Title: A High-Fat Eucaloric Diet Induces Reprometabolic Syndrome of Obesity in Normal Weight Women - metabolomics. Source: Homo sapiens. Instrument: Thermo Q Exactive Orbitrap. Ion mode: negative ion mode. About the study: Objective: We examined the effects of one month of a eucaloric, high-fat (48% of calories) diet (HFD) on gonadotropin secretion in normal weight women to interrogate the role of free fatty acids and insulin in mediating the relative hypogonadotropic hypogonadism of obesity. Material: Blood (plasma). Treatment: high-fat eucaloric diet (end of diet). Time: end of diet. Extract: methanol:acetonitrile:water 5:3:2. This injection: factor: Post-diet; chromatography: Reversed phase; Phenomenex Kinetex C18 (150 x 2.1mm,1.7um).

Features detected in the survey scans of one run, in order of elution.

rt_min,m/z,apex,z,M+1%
0.51,951.159,2.0e5,-,-
0.51,123.540,2.0e5,-,-
0.51,184.985,1.9e5,-,-
0.51,140.002,1.7e5,-,-
0.51,352.015,1.7e5,-,-
0.51,334.027,1.6e5,-,-
0.51,387.036,1.5e5,-,-
0.51,112.039,1.5e5,-,-
0.51,411.020,1.3e5,-,-
0.51,323.001,8.7e4,-,-
0.51,100.039,4.2e5,-,-
0.51,160.024,4.0e5,-,-
0.51,486.061,3.9e5,-,-
0.51,141.066,3.8e5,-,-
0.51,273.073,3.6e5,-,-
0.51,173.056,3.4e5,-,-
0.51,327.015,3.3e5,-,-
0.51,641.091,3.2e5,-,-
0.51,231.062,3.0e5,-,-
0.51,268.055,2.9e5,-,-
0.51,194.927,2.9e5,-,-
0.51,247.094,2.8e5,-,-
0.51,353.997,2.2e5,-,-
0.51,177.992,2.1e5,-,-
0.51,719.093,2.1e5,-,-
0.51,662.065,2.0e5,-,-
0.51,563.116,1.9e5,-,-
0.51,254.982,1.8e5,-,-
0.51,217.083,1.7e5,-,-
0.51,264.952,1.6e5,-,-
0.51,98.963,1.5e5,-,-
0.51,173.093,1.5e5,-,-
0.51,171.076,1.5e5,-,-
0.51,645.091,1.5e5,-,-
0.51,345.026,1.4e5,-,-
0.51,255.048,1.3e5,-,-
0.51,209.030,1.2e5,-,-
0.51,85.028,1.1e5,-,-
0.51,311.037,1.0e5,-,-
0.51,228.075,1.0e5,-,-
0.52,105.018,4.1e5,-,-
0.52,354.994,3.7e5,1,24
0.52,117.018,3.3e5,-,-
0.52,207.014,2.3e5,-,-
0.52,102.018,2.3e5,-,-
0.52,97.958,1.3e5,-,-
0.52,290.100,1.5e5,-,-
0.52,172.027,1.0e5,-,-
0.52,386.977,8.7e4,-,-
0.52,543.038,8.4e4,-,-
0.52,430.989,6.8e4,-,-
0.53,378.019,3.9e5,2,30
0.53,757.044,3.2e5,-,-
0.53,168.836,2.9e5,-,-
0.53,174.946,2.7e5,-,-
0.53,644.092,2.4e5,-,-
0.53,131.000,1.8e5,-,-
0.53,194.937,1.5e5,-,-
0.53,149.011,1.3e5,-,-
0.53,351.977,1.2e5,-,-
0.53,367.005,1.1e5,-,-
0.53,710.010,1.1e5,-,-
0.53,404.951,7.6e4,-,-
0.53,366.008,7.0e4,-,-
0.53,170.832,3.9e5,-,-
0.53,411.031,3.7e5,-,-
0.53,444.982,3.3e5,-,-
0.53,180.498,2.2e5,-,-
0.53,227.984,1.8e5,-,-
0.53,445.979,1.7e5,-,-
0.53,402.954,1.4e5,-,-
0.53,98.973,1.2e5,-,-
0.53,126.030,1.0e5,-,-
0.53,124.990,9.3e4,-,-
0.53,171.006,7.0e4,-,-
0.54,194.946,4.0e5,-,-
0.54,206.869,3.9e5,-,-
0.54,674.033,3.5e5,1,43
0.54,82.970,2.8e5,-,-
0.54,176.935,2.6e5,-,-
0.54,208.867,2.5e5,-,-
0.54,340.001,2.4e5,-,-
0.54,172.829,1.7e5,-,-
0.54,772.010,1.7e5,-,-
0.54,441.972,1.5e5,-,-
0.54,446.976,1.4e5,-,-
0.54,539.950,1.4e5,-,-
0.54,174.828,9.6e4,-,-
0.54,448.990,8.7e4,-,-
0.54,386.989,7.9e4,-,-
0.54,102.055,5.8e4,-,-
0.55,351.013,3.6e5,-,-
0.55,148.863,3.1e5,-,-
0.55,368.986,1.4e5,-,-
0.55,786.975,9.6e4,-,-
0.55,383.485,7.5e4,-,-
0.55,199.969,4.3e5,-,-
0.55,463.988,1.1e5,-,-
0.55,357.994,9.6e4,-,-
0.55,106.013,6.1e4,-,-
0.56,85.999,3.8e5,-,-
0.56,377.957,3.6e5,-,-
0.56,342.988,3.4e5,-,-
0.56,328.485,3.3e5,-,-
0.56,330.482,2.9e5,-,-
0.56,299.986,2.5e5,-,-
0.56,464.986,2.3e5,-,-
0.56,161.841,2.1e5,-,-
0.56,185.950,2.1e5,-,-
0.56,108.918,1.9e5,-,-
0.56,407.990,1.8e5,-,-
0.56,159.844,1.8e5,-,-
0.56,331.481,1.7e5,-,-
0.56,490.490,1.2e5,-,-
0.56,180.859,1.2e5,-,-
0.56,196.894,1.2e5,-,-
0.56,156.983,1.2e5,-,-
0.56,434.973,1.1e5,-,-
0.56,252.974,1.1e5,-,-
0.56,384.484,1.0e5,-,-
0.56,208.934,9.5e4,-,-
0.56,158.938,9.1e4,-,-
0.56,421.481,9.1e4,-,-
0.56,485.978,8.0e4,-,-
0.56,284.993,7.4e4,-,-
0.56,169.006,6.5e4,-,-
0.56,693.006,5.5e4,-,-
0.56,300.005,4.4e5,-,-
0.56,329.483,4.0e5,-,-
0.56,78.917,3.9e5,-,-
0.56,356.983,3.6e5,-,-
0.56,123.948,3.6e5,-,-
0.56,246.982,3.5e5,-,-
0.56,250.976,3.4e5,-,-
0.56,354.986,3.0e5,-,-
0.56,125.945,3.0e5,-,-
0.56,462.991,2.9e5,-,-
0.56,274.105,2.8e5,-,-
0.56,409.986,2.6e5,1,29
0.56,355.985,2.5e5,-,-
0.56,460.993,2.3e5,-,-
0.56,106.921,2.1e5,-,-
0.56,305.977,2.0e5,-,-
0.56,290.993,1.9e5,-,-
0.56,164.835,1.8e5,-,-
0.56,200.973,1.8e5,-,-
0.56,432.976,1.8e5,-,-
0.56,74.939,1.7e5,-,-
0.56,256.016,1.7e5,-,-
0.56,147.029,1.7e5,-,-
0.56,358.980,1.6e5,-,-
0.56,415.948,1.6e5,-,-
0.56,201.802,1.6e5,-,-
0.56,91.965,1.5e5,-,-
0.56,327.486,1.5e5,-,-
0.56,192.889,1.4e5,-,-
0.56,357.982,1.4e5,-,-
0.56,489.491,1.4e5,-,-
0.56,461.992,1.4e5,-,-
0.56,375.985,1.3e5,-,-
0.56,382.486,1.3e5,-,-
0.56,193.035,1.3e5,-,-
0.56,417.946,1.3e5,-,-
0.56,762.949,1.2e5,-,-
0.56,381.487,1.1e5,-,-
0.56,487.975,1.1e5,-,-
0.56,466.984,9.9e4,-,-
0.56,152.001,9.6e4,-,-
0.56,515.993,9.6e4,-,-
0.56,332.479,9.4e4,-,-
0.56,447.983,8.9e4,-,-
0.56,408.988,8.6e4,-,-
0.56,245.043,7.8e4,-,-
0.56,174.860,7.8e4,-,-
0.56,171.040,7.4e4,-,-
0.56,118.000,7.4e4,-,-
0.56,222.010,7.3e4,-,-
0.56,491.489,6.8e4,-,-
0.56,119.024,6.8e4,-,-
0.56,517.990,6.7e4,-,-
0.56,226.004,5.8e4,-,-
0.57,286.026,3.7e5,-,-
0.57,154.868,3.5e5,-,-
0.57,156.865,2.2e5,-,-
0.57,190.892,2.0e5,-,-
0.57,165.040,1.9e5,-,-
0.57,156.924,1.8e5,-,-
0.57,160.061,1.7e5,-,-
0.57,96.921,1.4e5,-,-
0.57,149.044,1.1e5,-,-
0.57,395.967,1.1e5,-,-
0.57,224.007,1.0e5,-,-
0.57,178.858,7.0e4,-,-
0.57,353.987,7.0e4,-,-
0.57,170.056,6.5e4,-,-
0.57,110.916,6.4e4,-,-
0.57,177.859,6.3e4,-,-
0.57,122.974,6.0e4,-,-
0.57,120.019,5.5e4,-,-
0.57,176.858,5.2e4,-,-
0.57,195.051,4.2e5,-,-
0.57,182.031,3.0e5,-,-
0.57,132.885,2.1e5,-,-
0.57,125.000,2.0e5,-,-
0.57,176.836,1.8e5,-,-
0.57,167.996,1.7e5,-,-
0.57,152.046,1.6e5,-,-
0.57,322.002,1.3e5,-,-
0.57,369.984,1.1e5,-,-
0.57,168.831,1.0e5,-,-
0.57,138.030,9.1e4,-,-
0.57,157.036,9.0e4,-,-
0.57,252.881,7.9e4,-,-
0.57,184.012,6.8e4,-,-
0.58,204.994,3.4e5,-,-
0.58,157.862,2.7e5,-,-
0.58,724.975,2.6e5,1,32
0.58,463.954,2.0e5,-,-
0.58,349.006,1.7e5,-,-
0.58,151.873,1.7e5,-,-
0.58,181.000,1.6e5,-,-
0.58,760.952,1.4e5,1,33
0.58,139.025,1.3e5,-,-
0.58,116.003,9.4e4,-,-
0.58,366.985,8.5e4,-,-
0.58,439.915,8.0e4,-,-
0.58,210.931,7.3e4,-,-
0.58,255.233,6.7e4,-,-
0.58,126.997,6.2e4,-,-
0.58,330.015,5.7e4,-,-
0.58,548.001,4.4e5,-,-
0.58,166.012,4.2e5,-,-
0.58,296.038,4.1e5,-,-
0.58,163.839,3.1e5,-,-
0.58,165.837,3.1e5,-,-
0.58,137.873,3.0e5,-,-
0.58,199.010,2.7e5,-,-
0.58,206.032,2.6e5,-,-
0.58,112.998,2.4e5,-,-
0.58,139.870,2.4e5,-,-
0.58,226.976,2.2e5,-,-
0.58,264.998,2.2e5,-,-
0.58,130.050,1.9e5,-,-
0.58,124.014,1.8e5,-,-
0.58,688.997,1.7e5,1,65
0.58,173.962,1.4e5,-,-
0.58,96.019,1.3e5,-,-
0.58,403.951,1.3e5,-,-
0.58,244.968,1.2e5,-,-
0.58,176.980,1.0e5,-,-
0.58,155.045,9.9e4,-,-
0.58,437.918,9.8e4,-,-
0.58,443.921,9.7e4,-,-
0.58,167.833,9.5e4,-,-
0.58,154.933,9.3e4,-,-
0.58,140.009,8.9e4,-,-
0.58,710.979,8.6e4,-,-
0.58,126.018,8.1e4,-,-
0.58,142.025,7.1e4,-,-
0.58,151.007,6.9e4,-,-
0.58,441.925,6.9e4,-,-
0.58,264.989,6.7e4,-,-
0.58,173.842,6.3e4,-,-
0.58,171.102,6.2e4,-,-
0.58,112.003,6.2e4,-,-
0.58,193.073,4.3e4,-,-
0.59,136.050,4.5e5,-,-
0.59,82.028,4.4e5,-,-
0.59,69.008,3.8e5,-,-
0.59,99.924,3.6e5,-,-
0.59,84.008,3.6e5,-,-
0.59,146.982,3.4e5,-,-
0.59,125.034,3.4e5,-,-
0.59,87.019,3.4e5,-,-
0.59,98.965,3.3e5,-,-
0.59,127.000,3.3e5,-,-
0.59,111.019,3.1e5,-,-
0.59,108.019,3.0e5,-,-
0.59,107.024,3.0e5,-,-
0.59,91.002,2.9e5,-,-
0.59,187.009,2.4e5,-,-
0.59,234.976,2.4e5,-,-
0.59,96.008,2.3e5,-,-
0.59,128.045,2.3e5,-,-
0.59,114.018,2.2e5,-,-
0.59,110.035,2.1e5,-,-
0.59,257.984,2.0e5,-,-
0.59,129.029,1.9e5,-,-
0.59,118.898,1.9e5,-,-
0.59,171.027,1.8e5,-,-
0.59,217.003,1.8e5,-,-
0.59,134.035,1.7e5,-,-
0.59,140.045,1.6e5,-,-
0.59,148.051,1.6e5,-,-
0.59,139.001,1.5e5,-,-
0.59,172.946,1.5e5,-,-
0.59,187.041,1.4e5,-,-
0.59,112.014,1.4e5,-,-
0.59,138.889,1.4e5,-,-
0.59,152.936,1.4e5,-,-
0.59,110.023,1.3e5,-,-
0.59,235.974,1.2e5,-,-
0.59,215.936,1.2e5,-,-
0.59,139.050,1.0e5,-,-
0.59,127.014,1.0e5,-,-
0.59,236.971,9.9e4,-,-
0.59,171.051,8.9e4,-,-
0.59,150.066,8.5e4,-,-
0.59,213.879,8.3e4,-,-
0.59,150.886,7.8e4,-,-
0.59,343.047,7.8e4,-,-
0.59,185.962,7.7e4,-,-
0.59,118.040,7.6e4,-,-
0.59,151.050,7.2e4,-,-
0.59,132.056,7.1e4,-,-
0.59,94.003,6.9e4,-,-
0.59,169.061,6.6e4,-,-
0.59,130.040,6.5e4,-,-
0.59,65.997,5.8e4,-,-
0.59,84.019,4.6e4,-,-
0.59,76.003,4.5e4,-,-
0.59,122.023,4.2e4,-,-
0.59,150.889,4.0e5,-,-
0.59,135.970,3.5e5,-,-
0.59,73.028,3.2e5,-,-
0.59,254.991,2.8e5,-,-
0.59,165.004,2.3e5,-,-
0.59,112.984,2.0e5,-,-
0.59,260.024,1.9e5,-,-
0.59,198.028,1.8e5,-,-
0.59,142.050,1.2e5,-,-
0.59,220.028,1.2e5,-,-
0.59,143.045,1.2e5,-,-
0.59,99.005,1.0e5,-,-
0.59,126.055,4.8e4,-,-
0.60,321.967,4.0e5,-,-
0.60,140.985,3.3e5,-,-
0.60,255.088,3.3e5,-,-
0.60,144.011,2.6e5,-,-
0.60,87.044,2.6e5,-,-
0.60,181.050,2.2e5,-,-
0.60,162.893,2.1e5,-,-
0.60,383.967,1.5e5,-,-
0.60,159.893,1.4e5,-,-
0.60,160.892,1.3e5,-,-
0.60,323.964,1.2e5,-,-
0.60,74.960,1.1e5,-,-
0.60,156.894,1.1e5,-,-
0.60,383.987,9.4e4,-,-
0.60,84.989,8.6e4,-,-
0.60,164.895,8.3e4,-,-
0.60,152.938,7.7e4,-,-
0.60,161.893,7.6e4,-,-
0.60,146.027,5.6e4,-,-
0.60,120.055,5.4e4,-,-
0.60,118.950,5.3e4,-,-
0.60,630.992,5.0e4,-,-
0.60,154.946,4.6e4,-,-
0.60,162.967,4.4e4,-,-
0.60,179.034,4.3e4,-,-
0.61,172.957,4.3e5,-,-
0.61,194.905,2.1e5,-,-
0.61,260.999,1.6e5,-,-
0.61,241.012,1.6e5,-,-
0.61,150.022,1.0e5,-,-
0.61,100.984,8.1e4,-,-
0.61,244.998,5.6e4,-,-
0.61,176.983,4.8e4,-,-
0.61,526.014,4.5e4,-,-
0.61,173.957,3.8e4,-,-
0.61,195.905,3.6e4,-,-
0.61,95.979,1.4e5,-,-
0.61,82.953,1.1e5,-,-
0.63,203.020,3.2e5,-,-
0.63,243.039,1.9e5,-,-
0.63,411.005,1.6e5,-,-
0.63,205.017,1.1e5,-,-
0.63,181.965,1.0e5,-,-
0.63,249.021,8.5e4,-,-
0.63,274.141,8.1e4,-,-
0.63,230.992,4.6e4,-,-
0.63,313.113,3.5e5,-,-
0.63,292.059,1.3e5,-,-
0.63,79.956,9.7e4,-,-
0.63,347.108,7.3e4,-,-
0.63,265.021,6.6e4,-,-
0.63,272.087,5.9e4,-,-
0.63,214.048,3.6e4,-,-
0.63,206.010,3.2e4,-,-
0.64,269.088,4.4e5,1,13
0.64,130.050,4.4e5,-,-
0.64,254.088,4.0e5,-,-
0.64,323.110,3.2e5,-,-
0.64,167.043,3.1e5,-,-
0.64,120.011,2.5e5,-,-
0.64,83.012,1.7e5,-,-
0.64,300.076,1.6e5,-,-
0.64,247.023,1.6e5,-,-
0.64,213.049,9.3e4,-,-
0.64,138.022,7.2e4,-,-
